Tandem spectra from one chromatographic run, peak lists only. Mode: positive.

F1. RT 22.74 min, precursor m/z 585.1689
232.9876 18
283.2935 3
353.2518 2
356.2808 5
357.1876 3
371.1940 7
375.1592 4
439.2957 2
457.3006 3
471.2846 3
480.4542 3
525.2469 10
527.2739 8
529.2560 4
539.4238 2
548.3654 4
549.4557 4
550.4271 2
553.2844 9
566.7145 10
567.4491 100
568.4744 63
578.8621 2

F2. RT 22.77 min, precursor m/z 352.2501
81.0891 3
150.0760 4
164.0730 8
165.0957 53
166.1250 11
179.1275 2
192.0398 5
193.0765 46
194.1124 100
210.0994 50
238.1138 4
278.2714 4
306.2938 67
316.2477 4
334.3173 15
335.3778 22
350.2225 8

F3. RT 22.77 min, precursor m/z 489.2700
107.8748 2
210.1123 100
302.2498 7
318.2480 2
376.1801 8
377.1819 18
431.2165 16
487.0995 2

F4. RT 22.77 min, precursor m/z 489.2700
210.0875 32
376.2415 9
377.1999 9
431.2496 54
432.2709 31
433.2496 100
470.6798 2
471.3549 13
472.4063 8

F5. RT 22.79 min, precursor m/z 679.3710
184.0421 17
282.2708 7
300.3057 6
318.3264 11
351.2108 7
352.2723 7
382.3119 11
435.3485 6
450.3589 6
451.3578 28
452.2564 17
473.2632 8
476.4979 21
477.4581 14
491.4544 6
492.4521 8
493.4788 9
505.0381 8
508.3905 9
530.0997 12
535.5256 8
540.3359 6
577.4028 15
591.4538 10
601.5462 6
605.5389 6
617.4490 9
619.3375 23
623.2752 39
632.7126 14
643.4443 11
647.4821 7
651.2798 10
661.2869 45
662.4827 100
671.0181 7

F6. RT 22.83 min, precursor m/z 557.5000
228.2759 5
307.3039 6
316.2926 5
327.2274 4
329.1823 36
330.1426 8
337.2353 5
350.0293 6
353.2906 7
354.2040 4
371.2325 52
372.2204 51
415.2714 15
416.2941 83
425.2388 4
427.5160 4
463.3469 10
473.3336 5
485.4514 5
487.5623 4
494.4808 7
497.2051 9
499.3983 5
501.2618 18
504.3600 5
512.6234 7
513.4949 4
515.1119 10
521.4666 13
522.3373 9
525.4379 11
527.5232 5
529.5312 5
539.5069 85
540.4839 100
548.8372 23

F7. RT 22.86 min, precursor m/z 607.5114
241.8985 12
267.1574 21
278.1831 14
279.2131 17
280.2409 9
299.1973 13
313.2917 9
330.2881 16
335.9725 55
337.2446 21
343.1817 8
401.1839 13
408.7674 8
413.3696 26
419.4403 8
421.3683 8
433.1770 17
451.4564 10
462.3385 11
465.3018 9
493.5991 11
495.3391 19
533.2728 9
547.3207 9
548.4764 11
550.2650 25
551.2769 86
552.2035 18
562.1024 15
563.2380 100
577.1371 9
589.3683 95
590.4254 37
594.6066 14
598.5286 9
599.2861 11

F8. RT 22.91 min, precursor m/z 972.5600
327.9128 8
352.1760 36
353.3665 9
450.2514 7
463.1765 10
473.3780 10
531.3987 27
534.1956 22
590.1950 19
598.7472 8
599.4944 10
607.4338 13
627.7161 16
643.4489 37
647.2391 10
704.7664 11
716.2570 22
744.1865 18
745.6337 27
755.6210 8
759.9469 12
768.0205 12
830.6232 10
832.4612 17
872.1345 9
877.7081 10
885.5582 29
887.7144 39
919.5597 7
925.4557 8
936.5435 22
940.6277 22
942.3645 25
954.5449 100
955.5593 48
963.9587 18

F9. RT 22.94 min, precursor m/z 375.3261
79.1150 2
93.0997 5
97.1154 5
107.0916 15
109.1262 5
111.1122 5
117.0506 4
125.0903 18
135.0566 24
142.1184 11
153.0593 8
155.1620 12
170.0954 10
171.0953 6
172.1330 32
188.1335 37
216.1046 7
217.2725 7
319.1172 100
320.1504 3
358.2785 9

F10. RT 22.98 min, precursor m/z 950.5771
231.1582 18
233.2131 31
271.2239 12
289.0507 33
291.0608 33
331.2408 21
347.2364 30
373.0898 11
405.2852 49
407.1166 13
463.2836 17
465.3524 19
493.4473 17
518.2047 17
523.3718 19
531.5034 16
575.7035 32
579.1096 14
581.4111 18
595.4913 18
639.3616 21
756.0101 16
765.5952 12
773.7355 15
774.8337 10
813.6917 9
826.4435 24
868.1777 10
869.6465 12
886.7181 100
894.6177 27
901.5652 11
903.8837 13
914.7319 21
932.7328 28
933.7347 25

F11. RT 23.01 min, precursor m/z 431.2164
95.0307 2
140.9742 4
161.0275 5
224.9774 85
281.1179 5
319.0398 3
320.9171 3
337.1494 16
343.1315 3
375.1411 100
375.8765 4
413.3054 8
414.3246 4

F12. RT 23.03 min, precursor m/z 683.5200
267.2516 6
309.2870 6
341.0978 12
355.1610 15
371.2587 9
412.2840 7
429.1164 100
454.3836 6
467.5152 5
469.2690 8
470.2982 5
477.4362 5
496.7372 10
518.3401 7
545.6038 20
549.3999 6
551.1832 9
560.0492 6
578.5394 6
589.1403 5
590.5505 11
607.7515 7
611.3101 8
612.2741 7
621.3467 9
627.5532 11
629.3606 5
637.4470 28
638.5051 63
646.7792 5
649.3688 7
665.4818 54
666.4637 14
667.2951 6
668.2705 7
675.3276 12

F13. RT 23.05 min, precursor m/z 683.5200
193.2328 8
265.7275 4
281.0048 7
295.2155 5
314.3673 5
341.0685 10
347.3723 4
355.0808 12
382.2097 4
403.1533 6
429.1131 100
449.1949 5
451.3797 5
477.3207 14
497.4485 7
503.5901 5
545.6773 8
558.8359 8
565.5122 4
578.5665 5
599.0954 4
620.6141 12
621.5378 6
624.4598 6
625.4382 5
627.3428 7
628.4799 5
630.3774 4
633.5079 5
638.4641 45
644.4918 9
645.3989 5
664.0400 10
665.3524 41
666.4485 37
674.9622 8

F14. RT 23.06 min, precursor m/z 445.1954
158.9968 5
215.0770 14
223.0684 3
241.1608 21
243.1474 4
271.1546 34
279.0546 15
333.0345 17
335.1346 70
353.2195 8
389.0989 100
389.9381 2
427.2422 2
428.3443 2
429.1828 9
445.1950 22

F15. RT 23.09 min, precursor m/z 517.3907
172.0560 7
262.3313 2
299.0839 2
311.1398 4
335.3176 3
343.3677 3
346.3322 9
353.2332 7
357.3654 2
363.1417 2
377.1362 5
378.3451 3
381.2574 2
385.3610 2
393.3412 3
431.4397 2
433.3001 15
443.3925 3
445.5100 3
457.4824 2
459.4214 13
461.3393 23
471.4340 3
473.3943 4
476.3304 3
482.4397 3
483.2530 2
485.3498 2
486.4092 2
487.3695 5
499.4133 42
500.3767 100
501.2384 8
509.0587 4

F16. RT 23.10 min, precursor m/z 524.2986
116.9775 3
195.0114 80
195.9610 2
226.2093 6
227.1642 3
239.2540 2
245.2486 3
263.2884 8
273.2623 3
280.2972 12
281.3076 2
296.2575 3
319.3364 9
336.3106 36
337.3251 3
354.4245 8
382.0972 2
436.3941 3
438.3952 2
451.6749 4
452.5085 4
461.4501 3
464.3687 4
466.4085 2
468.0678 2
469.1320 100
470.0089 2
479.4684 10
488.5471 4
489.5275 4
506.1602 30
507.3943 28
515.2281 2
516.1066 2

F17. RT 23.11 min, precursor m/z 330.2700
102.1395 21
108.1009 6
175.0710 6
177.0127 3
251.0185 6
252.1106 5
252.9839 27
254.1445 7
255.0493 13
271.1043 2
285.2545 17
288.3124 8
294.2901 3
296.3289 16
298.2238 4
301.1563 2
302.3484 4
312.3097 100
313.2160 25
321.2125 9
322.1381 3

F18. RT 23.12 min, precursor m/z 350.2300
192.1016 35
210.1124 100
350.2342 57

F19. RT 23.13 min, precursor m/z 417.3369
117.0112 100
147.0225 27
147.0771 6
147.0840 6
147.1184 36
149.1582 8
165.0328 36
204.9398 8
229.0061 29
301.0542 9
305.0371 16
358.1381 8
361.0995 18
408.1754 7

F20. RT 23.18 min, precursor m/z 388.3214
129.0609 6
223.0725 11
229.1233 4
234.2245 5
239.1444 10
243.2758 8
255.1656 10
266.3183 7
272.1930 8
279.1494 36
289.2866 12
297.1566 5
311.2381 6
325.3694 15
333.1409 100
370.4101 24
371.1317 14
380.3189 29

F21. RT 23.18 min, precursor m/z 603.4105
123.0900 5
223.0531 8
239.0258 100
290.2759 6
303.1369 5
306.8427 4
333.0653 5
363.0317 5
389.1315 15
445.1920 9
461.1956 4
521.0923 5
548.5199 5

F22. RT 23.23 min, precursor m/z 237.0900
116.9693 71
134.9800 12
152.9908 4
195.0383 100
237.0864 16

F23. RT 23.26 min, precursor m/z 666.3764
215.1452 3
223.0543 3
271.2085 7
279.1174 9
335.1805 12
433.1585 5
453.1275 6
509.1905 37
565.2542 16
621.3168 100

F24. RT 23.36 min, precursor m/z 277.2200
121.0963 3
135.1134 2
147.1908 3
149.1707 2
163.2125 12
168.1615 2
182.1380 5
194.2156 3
196.2359 4
201.1797 2
243.2816 44
260.2552 7
261.2115 100
262.1537 2

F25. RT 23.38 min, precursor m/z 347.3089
151.1910 5
175.0629 2
191.1833 2
193.0667 3
207.1106 3
221.0900 2
235.2131 4
245.2111 4
259.2893 3
287.1752 2
291.1765 4
301.1773 5
302.2141 3
303.1577 2
311.2540 6
315.3669 3
319.2568 4
329.2389 100
330.2715 13
331.3073 7

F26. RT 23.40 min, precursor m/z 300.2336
83.1074 3
84.1053 3
95.9746 2
111.0961 3
141.1283 4
159.1443 5
167.9616 5
173.0643 7
176.1914 2
184.8748 4
187.0349 5
199.0167 4
207.2294 7
214.1129 12
225.2821 4
227.2099 5
228.2842 8
229.8249 4
240.1995 6
243.1965 7
244.1155 3
246.2039 3
247.0020 3
254.2794 9
255.9541 3
264.2411 17
265.2249 15
268.1950 11
281.2897 33
282.1874 100
283.3059 34

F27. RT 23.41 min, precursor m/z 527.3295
135.0341 5
149.0382 3
191.1068 79
398.1275 91
452.2949 2
454.1257 72
509.3582 18
510.2759 100
510.9150 3

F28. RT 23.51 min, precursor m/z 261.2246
121.0808 5
135.0513 9
145.0840 3
147.0382 6
149.0739 14
153.1540 3
159.0934 4
161.0965 6
163.0789 14
173.0761 7
175.0692 3
177.2275 4
187.1272 7
189.1601 2
201.0836 3
215.1874 2
233.2401 3
243.1307 100
243.8092 4

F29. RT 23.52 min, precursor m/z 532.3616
191.1447 3
213.1271 6
319.1129 3
375.1761 95
431.2392 100
487.3024 44
532.3581 8

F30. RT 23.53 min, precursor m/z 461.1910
271.1822 4
279.0514 3
335.1420 11
405.1518 12
433.1281 100
433.7458 4

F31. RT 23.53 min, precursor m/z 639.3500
331.1331 6
377.0998 2
387.1944 5
393.0900 3
394.0952 6
395.0951 6
433.1595 9
526.1897 12
527.1920 22
554.2648 4
582.2519 18
583.2550 100

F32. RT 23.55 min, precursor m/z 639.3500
387.1359 2
433.2245 8
526.2921 3
527.2930 3
554.2477 3
582.3459 20
583.2314 100
584.2717 6
621.3718 8
622.3527 26
623.2953 5

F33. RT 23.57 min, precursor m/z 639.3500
387.1509 3
433.1636 6
519.3284 3
526.2438 2
527.2115 5
581.3696 3
582.3061 25
583.2692 100
584.4005 4
621.5429 12
622.3546 30
623.3276 4

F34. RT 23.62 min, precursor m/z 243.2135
81.0369 4
107.1394 5
109.0620 8
119.1441 8
121.0540 17
123.1375 7
131.0371 26
133.1020 12
135.0378 14
145.1305 29
147.0983 36
149.1539 13
159.0492 44
161.1179 36
163.1846 5
171.1081 6
173.0865 83
173.9610 3
175.0784 20
187.1117 100
201.1816 36
211.1931 3
215.1570 38
225.1616 9

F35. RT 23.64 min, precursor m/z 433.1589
215.1380 11
223.0628 10
227.0805 2
245.0070 13
279.1169 30
321.0268 38
323.0279 2
335.2042 7
376.2230 3
377.1393 100
377.7836 4
415.3555 8
416.3611 5

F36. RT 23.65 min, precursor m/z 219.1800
107.1256 6
119.1363 3
121.0991 17
123.0761 14
125.1572 5
135.0705 16
137.1731 9
140.9809 29
145.0906 4
147.1372 4
149.1114 22
151.0913 2
161.1560 5
163.0117 100
177.1671 11
178.0662 3
191.2306 8
201.1534 65
201.9020 2
203.2101 8

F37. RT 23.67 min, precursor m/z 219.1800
81.1021 5
95.1321 3
97.1074 3
107.1267 4
121.1508 25
123.1505 7
133.1430 4
135.1403 26
137.0347 15
140.9843 28
145.1306 3
149.1520 23
159.1627 3
163.0915 100
163.8804 3
173.1719 5
189.1826 2
201.1404 72

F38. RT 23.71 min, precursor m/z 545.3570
129.1132 15
147.0470 15
196.1111 8
205.1292 10
207.9774 10
247.1884 7
249.1233 13
271.0471 6
283.3354 6
316.2484 100
317.1877 52
318.1979 11
321.2762 9
335.2644 11
341.2931 15
347.2073 11
365.2323 19
408.3951 13
449.3647 15
451.3878 9
458.0747 7
463.3026 8
482.4944 6
486.3520 98
487.5323 19
489.0917 10
499.3637 15
500.2807 7
503.5338 12
513.4017 24
517.4841 7
527.3966 59
528.2256 18
529.1663 8
537.1959 16
543.5437 16

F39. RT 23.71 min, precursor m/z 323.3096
111.0732 3
151.0994 3
163.2040 5
193.1436 5
197.2281 2
207.2495 6
209.2667 6
212.1236 7
221.1704 11
231.2537 3
233.1868 5
235.1723 4
236.1254 5
239.1572 4
250.1689 4
251.2546 8
253.2310 5
261.2985 4
269.2937 2
277.2836 7
278.3369 81
281.0791 3
282.2018 47
287.2569 14
291.2634 8
294.6963 3
295.3692 4
305.2547 100
306.3652 16

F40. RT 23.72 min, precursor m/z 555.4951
263.2910 2
276.1298 3
278.2609 24
298.3437 2
311.7238 2
326.1187 3
339.2561 4
347.1317 3
354.2232 2
383.3083 4
384.3458 3
423.5047 2
469.6756 3
471.2312 5
481.4262 3
497.5641 4
499.3521 63
500.3550 7
503.7093 2
505.2698 3
510.5211 3
511.1251 5
514.4148 2
520.6184 9
521.5442 9
523.3479 3
525.1506 6
537.3121 30
538.4176 100
539.3251 4
546.9389 5

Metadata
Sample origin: Mus musculus
Acquired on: LTQ Orbitrap Velos
Preparation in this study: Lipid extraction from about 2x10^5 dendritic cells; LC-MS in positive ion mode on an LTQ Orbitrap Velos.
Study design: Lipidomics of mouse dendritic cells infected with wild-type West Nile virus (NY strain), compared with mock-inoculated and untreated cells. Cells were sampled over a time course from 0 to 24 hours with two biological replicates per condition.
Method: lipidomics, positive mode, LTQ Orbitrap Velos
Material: dendritic cells
Treatment: mock inoculum
Time: 24 h
Study: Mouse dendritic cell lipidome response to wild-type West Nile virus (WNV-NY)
